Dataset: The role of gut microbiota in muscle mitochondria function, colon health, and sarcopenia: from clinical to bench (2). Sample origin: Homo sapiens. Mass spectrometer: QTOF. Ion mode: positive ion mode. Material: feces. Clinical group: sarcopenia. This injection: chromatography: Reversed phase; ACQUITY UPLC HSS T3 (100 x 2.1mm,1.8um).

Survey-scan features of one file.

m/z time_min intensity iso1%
598.4 4.16 9.1e2 -
470.2 4.16 8.3e2 -
933.5 4.16 7.4e2 -
303.1 4.16 5.9e2 -
475.8 4.16 5.7e2 -
612.3 4.16 5.1e2 -
597.9 4.17 1.8e3 25
619.8 4.17 1.3e3 -
600.8 4.17 5.8e2 -
257.0 4.18 1.3e3 -
339.0 4.18 4.2e2 -
621.3 4.19 2.4e3 34
649.3 4.19 1.5e3 -
445.8 4.19 1.3e3 -
619.9 4.20 1.5e3 -
448.3 4.20 1.0e3 -
450.2 4.20 8.0e2 -
622.3 4.20 7.8e2 -
455.8 4.20 6.5e2 -
893.5 4.20 6.1e2 -
622.8 4.20 5.7e2 -
436.8 4.20 4.2e2 -
175.0 4.20 3.6e2 -
620.4 4.21 1.0e3 -
487.3 4.22 2.3e3 -
961.5 4.22 1.6e3 36
641.8 4.22 1.5e3 22
492.3 4.22 5.6e2 -
489.8 4.22 1.8e3 -
487.8 4.22 1.2e3 -
490.3 4.22 8.1e2 -
620.9 4.22 3.8e2 -
697.9 4.23 1.4e3 -
105.0 4.23 4.9e2 -
194.1 4.23 4.3e2 -
641.9 4.25 1.2e3 -
644.4 4.25 5.8e2 -
644.9 4.25 5.2e2 -
503.2 4.25 4.2e2 -
469.8 4.26 2.0e3 -
467.3 4.26 1.9e3 -
663.8 4.26 1.8e3 -
181.0 4.26 1.4e3 -
921.5 4.26 1.1e3 -
467.8 4.26 8.0e2 -
642.4 4.26 7.8e2 -
470.3 4.26 7.1e2 -
472.3 4.26 6.2e2 -
577.3 4.26 1.1e3 -
141.0 4.26 7.6e2 -
223.0 4.26 5.8e2 -
299.0 4.26 5.5e2 -
671.3 4.26 3.4e2 -
719.9 4.27 1.7e3 -
218.2 4.27 1.6e3 -
1000.6 4.27 1.4e3 49
509.3 4.27 1.1e3 -
509.8 4.27 6.0e2 -
512.3 4.27 4.5e2 -
674.4 4.27 3.9e2 -
265.0 4.27 3.5e2 -
511.8 4.28 1.1e3 -
1005.5 4.28 7.2e2 -
182.0 4.28 4.1e2 -
664.4 4.29 5.9e2 -
685.9 4.30 1.9e3 19
663.9 4.30 8.7e2 -
555.2 4.30 8.2e2 -
666.4 4.30 4.3e2 -
666.9 4.30 3.5e2 -
507.3 4.31 1.4e3 30
960.6 4.31 1.4e3 41
489.3 4.31 1.2e3 -
491.8 4.31 8.5e2 -
965.5 4.31 6.3e2 -
489.8 4.31 5.6e2 -
492.3 4.31 5.4e2 -
742.4 4.32 6.3e2 -
531.8 4.32 3.8e2 -
405.2 4.32 2.7e2 -
531.3 4.33 6.4e2 -
686.4 4.33 5.8e2 -
707.9 4.34 1.8e3 21
685.9 4.34 7.2e2 -
1044.6 4.34 5.4e2 -
186.1 4.35 2.3e3 -
763.9 4.35 1.4e3 -
83.1 4.35 4.2e2 -
101.1 4.36 5.6e2 -
264.1 4.36 5.0e2 -
283.1 4.36 3.0e2 -
201.1 4.36 5.7e2 -
194.1 4.36 4.8e2 -
343.1 4.36 4.4e2 -
763.9 4.37 2.2e3 -
511.3 4.37 1.0e3 -
1004.6 4.37 9.4e2 -
513.8 4.37 8.3e2 -
57.1 4.37 4.8e2 -
1009.6 4.37 3.6e2 -
